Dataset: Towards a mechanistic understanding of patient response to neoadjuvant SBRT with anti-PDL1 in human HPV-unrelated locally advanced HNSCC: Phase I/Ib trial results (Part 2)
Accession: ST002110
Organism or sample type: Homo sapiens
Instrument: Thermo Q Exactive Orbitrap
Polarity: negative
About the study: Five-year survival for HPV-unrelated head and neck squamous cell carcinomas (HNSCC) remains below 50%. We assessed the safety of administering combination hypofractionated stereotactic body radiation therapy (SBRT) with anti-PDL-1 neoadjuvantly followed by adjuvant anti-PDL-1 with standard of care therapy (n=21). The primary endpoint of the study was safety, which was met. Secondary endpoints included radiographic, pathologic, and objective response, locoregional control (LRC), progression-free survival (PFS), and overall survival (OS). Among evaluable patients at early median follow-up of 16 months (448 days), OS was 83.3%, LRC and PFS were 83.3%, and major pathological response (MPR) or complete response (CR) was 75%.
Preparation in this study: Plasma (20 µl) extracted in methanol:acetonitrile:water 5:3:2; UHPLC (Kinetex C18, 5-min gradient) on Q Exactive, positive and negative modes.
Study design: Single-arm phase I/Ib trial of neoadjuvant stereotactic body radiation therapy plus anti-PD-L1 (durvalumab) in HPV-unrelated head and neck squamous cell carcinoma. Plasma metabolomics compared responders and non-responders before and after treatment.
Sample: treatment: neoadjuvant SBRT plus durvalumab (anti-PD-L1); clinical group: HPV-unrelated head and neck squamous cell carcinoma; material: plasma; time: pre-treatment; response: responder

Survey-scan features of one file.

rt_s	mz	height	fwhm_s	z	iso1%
36	201.087	2.5e6	2	1	8
36	157.097	2.3e6	2	1	8
36	165.008	2.0e6	2	2	16
36	174.040	1.8e6	2	-	-
36	289.068	1.8e6	2	1	8
36	164.509	1.6e6	3	-	-
36	190.035	1.5e6	2	-	-
36	333.023	1.4e6	2	-	-
36	98.954	8.1e5	2	-	-
36	168.005	7.7e5	2	-	-
36	268.055	7.6e5	2	1	17
36	254.993	6.6e5	2	-	-
36	257.021	6.2e5	2	-	-
36	245.077	5.3e5	2	-	-
36	330.095	5.2e5	2	-	-
36	405.028	4.5e5	2	-	-
36	256.014	3.9e5	2	-	-
36	171.000	3.9e5	3	-	-
36	184.985	3.4e5	3	-	-
36	283.025	3.3e5	2	-	-
36	269.009	3.2e5	2	-	-
36	189.087	3.1e5	3	-	-
36	353.995	3.1e5	3	-	-
36	240.043	2.8e5	3	-	-
36	311.037	2.8e5	3	-	-
36	212.958	2.7e5	2	-	-
36	354.993	2.7e5	3	-	-
36	202.003	2.6e5	2	-	-
36	299.019	2.3e5	1	-	-
36	214.003	2.1e5	3	-	-
36	176.001	2.1e5	2	-	-
36	361.020	1.9e5	1	-	-
36	130.050	1.8e5	2	-	-
36	101.548	1.8e5	1	-	-
36	212.065	1.8e5	2	-	-
36	233.077	5.8e6	2	1	9
36	659.068	1.9e6	2	1	22
36	329.532	1.6e6	2	-	-
36	133.013	1.4e6	1	-	-
36	111.007	8.2e5	3	-	-
36	494.049	6.3e5	2	2	32
36	352.997	4.6e5	3	-	-
36	183.516	4.5e5	2	-	-
36	256.001	4.5e5	2	-	-
36	353.010	4.3e5	3	-	-
36	228.990	3.7e5	3	-	-
36	271.025	2.6e5	2	-	-
37	215.067	9.2e6	3	1	8
37	643.090	8.6e5	2	1	40
37	486.060	5.6e5	1	2	35
37	563.115	2.1e5	3	-	-
37	427.008	2.1e6	1	-	-
37	103.013	1.2e6	8	-	-
37	173.008	9.6e5	3	-	-
37	196.842	8.6e5	2	-	-
37	136.890	7.3e5	1	-	-
37	129.018	5.8e5	2	-	-
37	198.839	5.5e5	2	-	-
37	719.097	4.2e5	1	-	-
37	147.029	3.5e5	3	-	-
37	153.867	3.1e5	1	-	-
37	135.894	2.9e5	2	-	-
37	85.028	2.5e5	3	-	-
37	462.068	2.0e5	2	-	-
37	146.045	8.1e6	1	1	5
37	132.029	4.4e6	2	1	4
37	134.893	2.5e6	2	-	-
37	195.050	1.5e6	2	-	-
37	203.067	1.0e6	2	-	-
37	194.946	7.7e5	1	-	-
37	274.105	6.0e5	2	-	-
37	117.018	5.6e5	2	-	-
37	193.034	3.9e5	2	-	-
37	72.992	2.8e5	4	-	-
37	229.082	2.1e5	2	-	-
38	96.968	2.6e7	2	-	-
38	132.945	5.3e6	1	-	-
38	78.958	4.0e6	2	-	-
38	313.065	3.5e6	1	-	-
38	154.927	3.1e6	2	-	-
38	134.942	1.8e6	1	-	-
38	135.029	1.7e6	2	-	-
38	351.012	1.6e6	1	-	-
38	335.047	1.0e6	1	-	-
38	156.924	1.0e6	1	-	-
38	165.039	8.8e5	2	-	-
38	239.016	8.0e5	2	-	-
38	149.044	7.8e5	1	-	-
38	296.038	7.3e5	1	-	-
38	175.071	6.7e5	2	-	-
38	408.971	6.6e5	1	-	-
38	199.969	5.7e5	1	-	-
38	128.891	5.4e5	1	-	-
38	70.945	3.9e5	1	-	-
38	105.018	3.8e5	2	-	-
38	136.916	2.5e5	1	-	-
38	368.985	2.5e5	1	-	-
38	268.801	1.0e7	1	-	-
38	288.778	3.5e6	2	-	-
38	154.880	1.7e6	1	-	-
38	290.775	1.1e6	2	-	-
38	212.886	1.1e6	1	-	-
38	130.888	6.2e5	1	-	-
38	234.868	4.1e5	1	-	-
38	379.971	2.2e5	1	-	-
38	187.876	1.9e5	2	-	-
38	92.927	5.7e7	2	-	-
38	94.924	3.9e7	2	-	-
38	343.995	1.5e7	2	1	11
38	96.921	6.7e6	2	-	-
38	270.798	6.6e6	1	-	-
38	266.804	6.4e6	1	-	-
38	152.883	5.7e6	2	-	-
38	150.885	5.5e6	2	-	-
38	210.842	3.4e6	1	-	-
38	284.775	3.3e6	1	-	-
38	108.901	3.1e6	1	-	-
38	208.845	2.6e6	1	-	-
38	286.772	2.2e6	1	-	-
38	272.795	2.2e6	1	-	-
38	282.778	2.1e6	1	-	-
38	110.898	2.1e6	1	-	-
38	212.839	1.6e6	1	-	-
38	341.999	1.0e6	2	-	-
38	226.816	7.5e5	1	-	-
38	401.953	3.2e5	1	-	-
39	89.023	8.6e7	2	1	3
39	146.982	1.4e7	1	-	-
39	201.037	8.7e6	1	-	-
39	102.955	8.2e6	2	-	-
39	148.979	4.6e6	1	-	-
39	80.915	8.6e5	1	-	-
39	78.917	8.5e5	1	-	-
39	302.874	5.1e5	1	-	-
39	316.890	4.9e5	1	-	-
39	314.893	4.9e5	1	-	-
39	160.914	3.9e5	1	-	-
39	244.915	3.8e5	1	-	-
39	174.930	3.4e5	1	-	-
39	162.911	2.6e5	1	-	-
39	228.902	2.5e5	1	-	-
39	176.927	2.4e5	1	-	-
39	116.971	1.4e7	2	1	2
39	171.026	6.4e6	1	1	5
39	157.011	4.1e6	1	-	-
39	104.952	2.9e6	2	-	-
39	128.034	2.2e6	2	1	4
39	203.020	1.3e6	1	-	-
39	280.979	1.2e6	2	-	-
39	266.963	1.1e6	1	-	-
39	348.966	8.8e5	1	-	-
39	198.975	8.1e5	2	-	-
39	184.959	6.4e5	1	-	-
39	324.922	6.3e5	1	-	-
39	256.934	6.0e5	1	-	-
39	338.937	5.5e5	1	-	-
39	242.918	5.2e5	2	-	-
39	253.030	5.2e5	1	-	-
39	334.950	5.0e5	1	-	-
39	252.947	4.7e5	1	-	-
39	321.018	4.0e5	1	-	-
39	205.017	3.7e5	1	-	-
39	131.045	3.6e5	2	-	-
39	282.976	3.5e5	1	-	-
39	350.963	2.8e5	1	-	-
39	186.956	2.5e5	1	-	-
39	310.906	2.3e5	1	-	-
39	176.009	2.0e5	1	-	-
39	320.935	1.8e5	1	-	-
39	141.016	3.3e7	6	1	4
39	215.032	1.7e7	1	1	6
39	145.061	9.4e6	2	1	5
39	87.007	6.2e6	1	1	3
39	269.088	3.2e6	1	1	10
39	88.039	1.5e6	2	-	-
39	227.064	1.3e6	2	1	6
39	124.006	1.1e6	2	-	-
39	127.050	8.8e5	2	-	-
39	213.049	8.3e5	2	-	-
39	362.982	7.1e5	1	-	-
39	170.042	6.7e5	2	-	-
39	156.027	5.4e5	2	-	-
39	213.017	5.1e5	1	-	-
39	221.066	5.1e5	1	-	-
39	74.023	4.6e5	2	-	-
39	335.034	4.2e5	2	-	-
39	169.011	4.0e5	1	-	-
39	378.956	3.9e5	1	-	-
39	430.969	3.3e5	1	-	-
39	200.053	3.3e5	1	-	-
39	325.125	3.3e5	1	-	-
39	364.940	3.2e5	1	-	-
39	104.034	3.0e5	2	-	-
39	296.953	2.9e5	1	-	-
39	131.081	2.9e5	2	-	-
39	309.068	2.7e5	1	-	-
39	186.037	2.3e5	2	-	-
39	164.956	2.2e5	3	-	-
39	183.015	2.1e5	2	-	-
39	267.072	2.0e5	1	-	-
39	460.959	2.0e5	1	-	-
39	130.050	2.0e5	1	-	-
39	528.946	2.0e5	1	-	-
40	167.020	2.4e7	1	1	5
40	179.055	1.8e7	2	1	6
40	103.039	5.9e6	1	-	-
40	225.061	3.8e6	2	1	8
40	223.019	3.2e6	6	1	7
40	305.023	3.2e6	6	1	8
40	119.034	3.1e6	2	-	-
40	101.023	3.0e6	2	-	-
40	161.044	2.9e6	2	-	-
40	291.007	2.7e6	6	1	8
40	113.023	2.7e6	2	1	5
40	71.012	2.4e6	2	-	-
40	209.004	2.2e6	7	1	7
40	239.077	2.2e6	2	-	-
40	143.034	1.9e6	2	-	-
40	373.010	1.7e6	6	1	10
40	387.026	1.6e6	5	1	12
40	359.120	1.1e6	1	-	-
40	181.071	8.8e5	2	-	-
40	131.034	8.5e5	2	-	-
40	185.042	7.3e5	2	-	-
40	403.000	7.3e5	6	-	-
40	455.014	7.3e5	6	-	-
40	118.050	6.6e5	2	-	-
40	321.080	6.5e5	2	-	-
40	100.998	6.2e5	2	-	-
40	469.029	6.0e5	3	-	-
40	177.040	6.0e5	2	-	-
40	283.103	5.3e5	1	-	-
40	485.003	4.4e5	5	-	-
40	249.024	3.8e5	1	-	-
40	238.994	3.7e5	6	-	-
40	307.065	3.6e5	2	-	-
40	537.017	3.5e5	5	-	-
40	168.017	3.0e5	1	-	-
40	85.028	3.0e5	2	-	-
40	567.006	2.4e5	5	-	-
40	166.012	2.3e5	1	-	-
40	235.008	2.2e5	1	-	-
40	551.032	2.2e5	2	-	-
40	261.059	2.1e5	1	-	-
40	91.029	2.0e5	9	-	-
40	285.989	1.9e5	3	-	-
40	69.008	1.9e5	3	-	-
40	154.061	9.1e5	2	-	-
40	151.060	8.6e5	1	-	-
40	133.049	7.1e5	2	-	-
40	102.055	1.8e5	1	-	-
41	114.055	3.2e6	2	1	5
41	197.031	2.8e6	1	-	-
41	124.990	1.8e6	1	-	-
41	223.082	1.6e6	2	1	7
41	196.058	9.4e5	1	-	-
41	209.066	9.3e5	2	-	-
41	182.043	5.4e5	1	-	-
41	163.060	5.4e5	1	-	-
41	238.077	5.0e5	1	-	-
41	296.135	3.7e5	1	-	-
41	135.030	3.7e5	2	-	-
41	181.050	3.6e5	1	-	-
41	262.070	3.4e5	1	-	-
41	147.065	3.2e5	1	-	-
41	217.017	3.0e5	1	-	-
41	171.077	3.0e5	1	-	-
41	146.081	3.0e5	2	-	-
41	248.054	2.7e5	1	-	-
41	253.093	2.7e5	1	-	-
41	165.076	2.5e5	1	-	-
41	297.119	2.4e5	1	-	-
41	174.029	2.1e5	1	-	-
41	192.981	2.0e5	1	-	-
41	117.054	9.1e6	1	1	5
41	129.054	8.1e6	1	1	7
41	116.070	7.9e6	1	1	5
41	130.086	7.0e6	1	1	7
41	180.066	4.1e6	1	-	-
41	224.061	3.6e6	1	2	17
41	115.039	3.3e6	1	1	5
41	198.074	3.0e6	1	1	6
41	184.058	1.5e6	1	1	6
41	112.050	1.2e6	1	-	-
41	212.090	1.2e6	1	-	-
41	172.990	1.0e6	1	1	9
41	320.997	8.4e5	6	-	-
41	312.823	7.7e5	6	-	-
41	212.002	7.1e5	1	-	-
41	243.062	7.1e5	1	-	-
41	263.104	6.2e5	1	-	-
41	199.058	6.1e5	1	-	-
41	121.028	5.6e5	2	-	-
41	267.109	5.4e5	1	-	-
41	131.070	5.0e5	1	-	-
41	197.042	4.6e5	1	-	-
41	188.986	4.5e5	1	-	-
41	280.078	4.0e5	1	-	-
41	211.058	3.8e5	1	-	-
41	362.081	3.2e5	1	-	-
41	148.043	3.1e5	1	-	-
41	100.021	2.7e5	1	-	-
41	266.062	2.7e5	1	-	-
41	348.065	2.5e5	1	-	-
41	128.070	2.5e5	1	-	-
41	214.048	2.3e5	1	-	-
41	144.011	2.2e5	1	-	-
41	246.075	2.0e5	2	-	-
41	294.094	2.0e5	1	-	-
41	164.071	1.1e6	2	-	-
43	470.987	6.0e5	6	-	-
43	552.991	4.0e5	5	1	15
43	486.961	2.8e5	4	1	13
43	620.978	2.6e5	5	1	16
43	568.964	2.3e5	6	1	18
43	634.994	2.0e5	5	1	19
43	636.952	1.9e5	5	-	-
43	404.958	3.1e5	5	-	-
43	523.001	2.7e5	6	1	18
43	554.949	2.3e5	5	1	18
43	418.974	2.1e5	6	-	-
43	127.000	1.9e7	7	1	3
43	112.984	7.0e6	9	1	2
43	156.990	2.3e6	7	1	4
43	276.992	2.1e6	5	1	6
43	142.974	1.4e6	7	-	-
43	358.995	1.3e6	6	1	9
43	194.988	1.2e6	7	-	-
43	262.976	1.1e6	5	1	5
43	388.985	1.0e6	6	-	-
43	306.981	1.0e6	6	1	7
43	344.979	9.1e5	4	1	8
43	374.969	8.7e5	5	1	8
43	292.966	6.7e5	5	1	7
43	456.972	5.6e5	6	1	11
43	203.082	5.6e5	4	-	-
43	440.998	5.2e5	6	1	11
43	538.975	3.9e5	5	1	14
43	442.956	3.8e5	5	1	12
43	390.943	2.9e5	4	1	10
43	472.946	2.5e5	5	1	15
43	510.943	2.4e5	4	1	10
43	508.985	2.3e5	5	1	11
43	428.940	2.2e5	4	-	-
43	145.097	2.2e5	6	-	-
43	540.933	2.1e5	4	1	20
43	458.930	1.9e5	4	-	-
44	360.953	5.2e5	4	1	7
44	187.006	4.9e5	4	1	10
44	426.982	3.9e5	5	1	11
44	330.964	3.9e5	4	1	7
44	524.959	3.3e5	5	1	15
44	278.950	3.3e5	5	-	-
44	346.937	2.3e5	5	-	-
44	412.967	2.0e5	4	-	-
44	606.962	2.2e5	4	-	-
45	180.972	4.6e5	5	1	3
45	248.960	4.4e5	5	1	5
47	128.958	5.7e5	9	-	-
47	99.005	5.1e5	6	-	-
47	166.993	2.1e5	5	-	-
48	218.949	3.5e5	4	1	3
49	234.924	2.9e5	4	-	-
49	152.977	2.5e5	4	-	-
49	84.989	6.0e5	7	-	-
49	190.954	3.7e5	3	-	-
49	206.928	2.5e5	4	-	-
50	162.959	2.6e5	5	-	-
53	180.066	6.4e5	3	1	9
53	130.086	2.3e6	3	1	7
58	134.893	6.1e5	25	-	-
58	136.890	1.9e5	25	-	-
58	91.029	1.8e5	3	-	-
59	100.998	3.0e5	11	-	-
64	75.007	2.4e5	55	-	-
64	94.979	2.4e5	29	-	-
64	91.029	2.2e5	15	-	-
67	68.013	4.3e5	51	1	4
67	92.024	2.6e5	52	1	4
74	129.054	6.5e5	17	1	7
80	164.071	6.1e5	15	-	-
88	312.823	7.5e5	56	1	2
88	380.714	2.6e5	26	-	-
97	98.023	4.1e5	48	-	-
98	126.904	4.1e6	57	-	-
98	115.050	4.7e5	42	1	4
98	113.034	3.9e5	46	1	4
98	74.023	2.5e5	45	-	-
98	91.029	2.3e5	5	-	-
98	85.003	2.3e5	47	-	-
103	144.102	1.8e5	2	-	-
103	83.024	2.1e6	59	1	3
103	263.104	5.8e5	2	1	12
103	82.028	2.9e5	28	-	-
103	204.066	2.8e5	2	-	-
104	203.082	1.4e7	2	1	11
104	172.990	1.5e6	2	1	7
104	103.013	1.2e6	33	-	-
104	121.028	9.9e5	3	1	7
104	271.070	6.4e5	2	1	11
